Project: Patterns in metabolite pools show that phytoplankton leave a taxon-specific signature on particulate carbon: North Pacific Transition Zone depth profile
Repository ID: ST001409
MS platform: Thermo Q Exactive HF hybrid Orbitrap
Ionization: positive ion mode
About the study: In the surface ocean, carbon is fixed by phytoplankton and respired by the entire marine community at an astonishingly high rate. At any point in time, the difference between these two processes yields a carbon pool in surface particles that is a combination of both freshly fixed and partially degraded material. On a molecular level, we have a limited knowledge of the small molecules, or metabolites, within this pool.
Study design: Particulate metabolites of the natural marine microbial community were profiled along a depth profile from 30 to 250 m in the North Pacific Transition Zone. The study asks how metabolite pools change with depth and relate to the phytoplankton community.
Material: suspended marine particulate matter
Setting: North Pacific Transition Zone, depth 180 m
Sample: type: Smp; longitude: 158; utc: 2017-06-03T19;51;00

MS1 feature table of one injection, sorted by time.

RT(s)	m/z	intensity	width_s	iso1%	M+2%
89	165.139	3.1e4	13	-	-
89	168.088	3.0e4	14	-	-
89	184.108	3.0e4	22	-	-
89	244.264	2.9e4	11	-	-
89	151.012	2.7e4	7	-	-
90	297.049	2.4e4	11	-	-
91	628.195	8.9e4	5	63	-
91	702.214	8.0e4	4	51	-
91	226.180	2.5e4	18	-	-
92	554.176	1.3e5	5	43	-
92	371.102	5.3e4	5	-	-
92	463.131	5.0e4	5	-	-
92	177.102	2.8e4	15	-	-
93	480.157	1.2e5	5	-	-
93	389.112	9.8e4	5	-	-
93	135.092	3.4e4	44	-	-
93	179.126	2.5e4	5	-	-
94	223.064	7.6e4	7	-	-
94	297.082	5.2e4	5	-	-
94	458.883	4.5e4	107	-	-
94	174.103	3.8e4	89	-	-
94	149.931	2.7e4	20	-	-
94	120.056	2.7e4	8	-	-
95	322.243	1.4e5	8	31	-
95	306.248	1.1e5	7	-	-
95	383.295	1.0e5	6	-	-
95	355.264	7.0e4	6	-	-
96	373.275	1.5e5	14	24	-
96	279.159	5.6e4	44	-	-
96	346.243	4.3e4	9	-	-
96	348.202	4.0e4	7	-	-
97	399.290	1.1e5	10	29	-
97	415.285	1.1e5	7	-	-
97	354.232	8.9e4	7	-	-
97	385.311	8.3e4	7	-	-
97	432.238	8.1e4	7	-	-
97	346.223	4.3e4	4	-	-
97	117.070	4.3e4	23	-	-
97	330.248	3.7e4	7	-	-
97	371.259	3.5e4	7	-	-
97	256.264	3.3e4	54	-	-
97	209.103	2.8e4	7	-	-
97	299.161	2.7e4	19	-	-
97	272.150	2.6e4	9	-	-
97	421.233	2.4e4	8	-	-
98	320.227	1.2e5	9	-	-
98	304.232	1.1e5	11	-	-
98	362.236	8.1e4	7	-	-
98	415.212	6.0e4	9	-	-
98	336.222	5.8e4	8	-	-
98	316.321	5.7e4	11	-	-
98	161.096	4.7e4	53	-	-
98	253.180	4.5e4	6	-	-
98	387.180	4.3e4	5	-	-
98	304.176	3.8e4	11	-	-
98	131.086	3.7e4	7	-	-
98	188.118	2.5e4	20	-	-
99	417.301	1.4e5	8	22	-
99	249.185	5.1e4	73	-	-
99	378.230	5.1e4	13	-	-
99	177.055	3.8e4	30	-	-
99	330.264	3.4e4	7	-	-
99	405.264	2.9e4	12	-	-
100	314.199	4.4e4	5	-	-
100	265.104	4.4e4	5	-	-
100	297.242	4.2e4	5	-	-
101	389.270	1.1e5	11	-	-
101	404.207	6.4e4	7	-	-
101	394.157	5.0e4	5	-	-
101	438.269	4.7e4	7	-	-
101	356.938	4.3e4	56	-	-
101	316.212	4.2e4	8	-	-
101	431.280	3.5e4	7	-	-
101	394.225	3.3e4	10	-	-
101	263.164	3.2e4	4	-	-
101	165.139	2.8e4	8	-	-
101	144.077	2.7e4	11	-	-
101	201.113	2.5e4	5	-	-
101	163.075	1.4e5	7	-	-
101	239.128	9.7e4	7	-	-
101	158.154	9.2e4	7	-	-
101	268.155	6.0e4	9	-	-
101	249.149	5.7e4	5	-	-
101	251.128	5.4e4	14	-	-
101	192.138	5.1e4	9	-	-
101	433.296	3.8e4	13	-	-
101	181.122	3.4e4	9	-	-
101	267.196	3.0e4	5	-	-
101	98.080	2.8e4	5	-	-
101	149.108	2.4e4	6	-	-
102	255.160	4.3e4	9	-	-
102	105.070	4.3e4	31	-	-
102	125.096	3.3e4	12	-	-
102	263.149	2.5e4	4	-	-
103	338.237	1.1e5	15	-	-
103	207.159	5.2e4	4	-	-
103	269.211	4.3e4	6	-	-
103	255.168	4.0e4	5	-	-
103	328.202	2.8e4	12	-	-
104	173.081	1.3e5	6	-	-
104	113.060	1.1e5	6	-	-
104	396.241	1.1e5	6	-	-
104	406.261	4.5e4	5	-	-
104	171.102	4.4e4	4	-	-
104	348.258	3.5e4	15	-	-
105	435.312	5.0e4	6	-	-
105	139.075	3.6e4	20	-	-
106	163.133	1.6e5	8	-	-
106	211.097	1.1e5	5	-	-
106	251.185	1.1e5	6	-	-
106	105.034	7.3e4	9	-	-
106	245.159	5.7e4	8	-	-
106	180.159	5.2e4	14	-	-
106	148.106	5.1e4	21	-	-
106	205.122	5.1e4	15	-	-
106	169.122	4.8e4	20	-	-
106	200.165	4.6e4	6	-	-
106	123.081	4.0e4	17	-	-
106	229.144	3.9e4	15	-	-
106	197.117	3.4e4	9	-	-
106	202.144	3.4e4	8	-	-
106	151.112	3.0e4	12	-	-
106	147.055	2.9e4	33	-	-
106	216.086	2.6e4	15	-	-
107	97.065	6.3e4	21	-	-
107	220.133	5.0e4	12	-	-
107	223.133	4.8e4	8	-	-
107	274.274	4.6e4	29	-	-
107	186.222	3.7e4	13	-	-
107	244.264	2.4e4	5	-	-
108	329.216	3.9e4	13	-	-
108	345.211	3.9e4	7	-	-
108	186.149	3.7e4	10	-	-
109	166.144	3.6e4	13	-	-
109	163.112	3.4e4	4	-	-
109	158.097	3.1e4	10	-	-
109	203.129	2.8e4	12	-	-
109	89.080	2.6e4	6	-	-
109	211.300	2.5e4	6	-	-
110	191.107	4.2e4	4	-	-
110	198.185	3.5e4	8	-	-
110	173.117	3.3e4	6	-	-
111	137.096	3.5e4	12	-	-
111	168.088	2.5e4	7	-	-
112	380.246	8.2e4	8	-	-
112	419.317	5.3e4	11	-	-
112	476.307	4.7e4	6	-	-
112	156.138	3.9e4	20	-	-
112	340.253	3.7e4	8	-	-
112	256.264	3.6e4	26	-	-
112	242.284	3.6e4	12	-	-
112	253.060	3.4e4	30	-	-
112	154.947	3.0e4	16	-	-
112	199.144	2.7e4	7	-	-
112	192.138	2.5e4	4	-	-
113	432.280	1.3e5	7	-	-
113	193.144	1.0e5	7	-	-
113	231.143	5.2e4	7	-	-
113	141.091	4.8e4	16	-	-
113	109.065	3.9e4	15	-	-
113	113.084	3.5e4	27	-	-
113	176.093	3.2e4	12	-	-
113	183.161	3.1e4	16	-	-
113	135.092	2.6e4	10	-	-
114	210.170	5.3e4	5	-	-
114	93.045	3.4e4	120	-	-
114	117.091	5.2e4	7	-	-
114	147.977	4.1e4	101	-	-
114	149.096	3.9e4	19	-	-
114	336.326	3.7e4	32	-	-
114	144.081	2.8e4	4	-	-
114	423.120	2.7e4	13	-	-
115	190.032	6.7e4	5	-	-
115	158.118	5.5e4	28	-	-
115	162.091	5.3e4	13	-	-
115	119.086	5.1e4	27	-	-
115	358.163	3.8e4	73	-	-
115	244.154	3.4e4	8	-	-
116	262.144	6.5e4	30	-	-
116	327.201	6.3e4	5	-	-
116	423.275	3.3e4	5	-	-
116	268.155	3.3e4	6	-	-
116	221.129	3.2e4	16	-	-
116	236.910	3.2e4	68	-	-
116	154.086	3.1e4	11	-	-
116	144.928	2.7e4	6	-	-
116	208.002	2.6e4	12	-	-
117	318.170	3.3e4	30	-	-
117	506.040	3.1e4	17	-	-
117	373.962	3.0e4	11	-	-
117	197.129	2.9e4	8	-	-
118	147.080	5.0e4	18	-	-
118	272.150	3.0e4	15	-	-
118	98.080	2.4e4	13	-	-
119	201.113	3.5e4	11	-	-
119	213.114	3.5e4	20	-	-
119	136.112	3.5e4	15	-	-
119	299.161	3.1e4	12	-	-
120	283.175	1.5e5	6	-	-
120	125.096	5.4e4	8	-	-
120	193.128	5.2e4	4	-	-
120	124.112	5.0e4	256	-	-
120	238.915	4.3e4	117	-	-
120	265.144	4.3e4	26	-	-
120	339.921	4.1e4	27	-	-
120	253.148	4.0e4	7	-	-
120	328.232	3.5e4	6	-	-
120	394.189	3.3e4	14	-	-
120	140.071	2.8e4	17	-	-
120	353.353	2.6e4	7	-	-
121	123.092	1.6e5	411	-	-
121	143.107	1.2e5	6	-	-
121	192.160	1.2e5	7	-	-
121	284.295	3.9e4	30	-	-
121	283.165	3.9e4	24	-	-
122	167.107	9.4e4	10	-	-
122	198.185	4.3e4	7	-	-
122	106.053	3.4e4	19	-	-
123	134.064	6.6e4	7	-	-
123	301.115	6.4e4	6	-	-
123	185.117	5.2e4	10	-	-
123	403.594	4.0e4	30	-	-
123	166.134	3.9e4	7	-	-
123	156.138	3.3e4	6	-	-
123	167.101	3.0e4	7	-	-
123	289.249	2.8e4	5	-	-
124	424.024	3.1e4	9	-	-
125	180.102	1.4e5	7	-	-
125	138.091	6.2e4	40	-	-
125	192.139	3.7e4	10	-	-
125	208.119	3.1e4	15	-	-
125	161.082	2.9e4	12	-	-
125	280.170	2.6e4	7	-	-
126	280.154	2.5e4	6	-	-
126	117.103	7.6e4	12	-	-
126	226.108	4.2e4	19	-	-
126	374.239	3.2e4	4	-	-
126	60.056	2.7e4	6	-	-
127	213.094	1.0e5	57	-	-
127	210.124	3.5e4	9	-	-
127	147.055	2.9e4	7	-	-
127	209.103	2.5e4	8	-	-
128	203.129	4.3e4	30	-	-
128	368.822	3.3e4	11	-	-
128	213.114	3.2e4	5	-	-
128	286.165	3.2e4	12	-	-
128	313.044	3.1e4	25	-	-
128	180.160	3.1e4	13	-	-
128	239.128	3.0e4	19	-	-
129	173.092	5.3e4	8	-	-
129	253.191	5.0e4	6	-	-
129	402.137	4.5e4	5	-	-
129	394.190	3.3e4	7	-	-
129	63.058	3.2e4	86	-	-
129	240.124	3.2e4	15	-	-
129	328.202	3.1e4	18	-	-
129	214.127	3.0e4	32	-	-
130	133.086	7.1e4	4	-	-
130	396.802	6.2e4	8	-	-
130	145.076	4.9e4	120	-	-
130	107.050	4.5e4	287	-	-
130	288.144	4.4e4	42	-	-
130	356.938	4.2e4	23	-	-
130	234.912	3.9e4	103	-	-
130	318.191	3.9e4	32	-	-
130	154.947	3.3e4	13	-	-
130	220.133	3.2e4	7	-	-
130	189.002	3.2e4	6	-	-
130	421.234	2.8e4	7	-	-
130	173.117	2.6e4	5	-	-
131	326.844	1.4e5	104	-	-
131	453.344	5.8e4	11	-	-
131	89.060	4.3e4	11	-	-
131	119.069	3.4e4	7	-	-
131	89.080	3.1e4	13	-	-
132	212.165	7.9e4	6	-	-
132	129.070	7.4e4	14	-	-
132	127.076	7.0e4	12	-	-
132	230.175	6.6e4	5	-	-
132	302.139	3.8e4	44	-	-
133	135.097	1.3e5	9	-	-
133	165.102	1.0e5	435	-	-
133	172.097	7.4e4	6	-	-
133	406.203	5.1e4	43	-	-
133	366.210	3.4e4	25	-	-
133	274.274	3.2e4	7	-	-
134	222.053	1.2e5	5	-	-
134	133.076	3.4e4	6	-	-
134	240.171	3.4e4	5	-	-
135	123.081	1.6e5	14	-	-
135	126.092	1.3e5	19	-	-
135	155.107	1.2e5	15	-	-
135	262.165	1.1e5	14	-	-
135	105.070	1.0e5	15	-	-
135	117.070	9.8e4	13	-	-
135	121.065	8.1e4	15	-	-
135	93.070	7.1e4	14	-	-
135	111.081	4.7e4	18	-	-
136	73.077	9.2e4	6	-	-
136	244.154	4.4e4	12	-	-
136	174.103	3.6e4	38	-	-
136	227.175	1.3e5	6	-	-
136	108.056	6.3e4	16	-	-
136	272.150	3.4e4	13	-	-
137	170.118	1.5e5	6	-	-
137	269.959	1.4e5	4	-	-
137	95.086	1.3e5	11	-	-
137	138.103	1.2e5	12	-	-
137	264.160	1.0e5	19	-	-
137	164.082	9.8e4	26	-	-
137	246.170	9.1e4	12	-	-
137	162.103	8.1e4	134	-	-
137	198.149	8.0e4	5	-	-
137	149.071	6.2e4	12	-	-
137	147.055	5.6e4	7	-	-
137	175.087	5.6e4	43	-	-
137	107.086	5.1e4	57	-	-
137	244.119	4.9e4	72	-	-
137	109.065	4.9e4	19	-	-
137	219.124	4.7e4	55	-	-
137	323.147	4.6e4	14	-	-
137	176.093	4.1e4	59	-	-
137	140.107	3.9e4	28	-	-
137	147.977	2.9e4	5	-	-
138	196.145	1.6e5	4	-	-
138	316.285	1.5e5	4	-	-
138	148.087	1.5e5	109	-	-
138	169.086	1.4e5	5	-	-
138	89.060	1.3e5	4	-	-
138	263.111	1.3e5	5	-	-
138	284.197	1.2e5	4	-	-
138	259.255	1.2e5	5	-	-
138	201.113	1.0e5	7	-	-
138	137.071	9.7e4	38	-	-
138	232.119	9.5e4	9	-	-
138	193.109	8.7e4	40	-	-
138	261.121	8.6e4	5	-	-
138	134.071	8.5e4	135	-	-
138	175.098	8.2e4	46	-	-
138	176.082	7.9e4	8	-	-
138	190.098	7.5e4	39	-	-
138	286.128	7.3e4	5	-	-
138	197.122	7.2e4	5	-	-
138	210.113	6.9e4	15	-	-
138	204.124	6.6e4	16	-	-
138	150.066	6.5e4	50	-	-
138	226.107	6.0e4	10	-	-
138	135.081	5.8e4	27	-	-
138	202.108	5.5e4	36	-	-
138	216.124	5.4e4	323	-	-
138	194.093	5.4e4	18	-	-
138	174.113	5.3e4	16	-	-
138	242.284	5.2e4	21	-	-
138	114.055	4.8e4	89	-	-
138	220.119	4.8e4	4	-	-
138	169.108	4.7e4	25	-	-
138	208.119	4.7e4	13	-	-
138	209.129	4.5e4	32	-	-
138	152.107	4.5e4	6	-	-
138	170.129	4.4e4	179	-	-
138	211.108	4.2e4	41	-	-
138	140.071	4.1e4	26	-	-
138	208.108	4.0e4	12	-	-
138	221.129	3.9e4	9	-	-
138	162.091	3.9e4	36	-	-
138	161.071	3.6e4	17	-	-
139	187.004	1.2e5	5	-	-
139	191.093	1.1e5	6	-	-
139	173.128	9.3e4	6	-	-
139	154.080	9.2e4	6	-	-
139	166.109	8.7e4	5	-	-
139	280.155	7.9e4	8	-	-
139	156.102	7.7e4	12	-	-
139	120.081	6.7e4	22	-	-
139	300.181	6.2e4	16	-	-
139	205.109	6.1e4	104	-	-
139	256.166	6.0e4	18	-	-
139	154.086	6.0e4	15	-	-
139	152.071	5.2e4	8	-	-
139	130.061	5.0e4	9	-	-
139	422.184	4.9e4	73	-	-
139	312.193	4.8e4	7	-	-
139	225.123	4.6e4	27	-	-
139	254.139	4.6e4	8	-	-
139	150.091	4.6e4	164	-	-
139	188.128	4.6e4	53	-	-
139	93.045	4.6e4	5	-	-
139	177.077	4.2e4	91	-	-
139	197.129	4.2e4	35	-	-
139	139.075	4.1e4	15	-	-
139	144.077	4.1e4	55	-	-
139	152.118	3.8e4	157	-	-
139	194.104	3.7e4	9	-	-
139	298.165	3.6e4	6	-	-
139	249.123	3.4e4	40	-	-
140	135.067	1.1e5	35	-	-
140	380.174	1.0e5	9	-	-
140	189.113	1.0e5	438	-	-
140	84.056	9.5e4	11	-	-
140	294.170	8.7e4	4	-	-
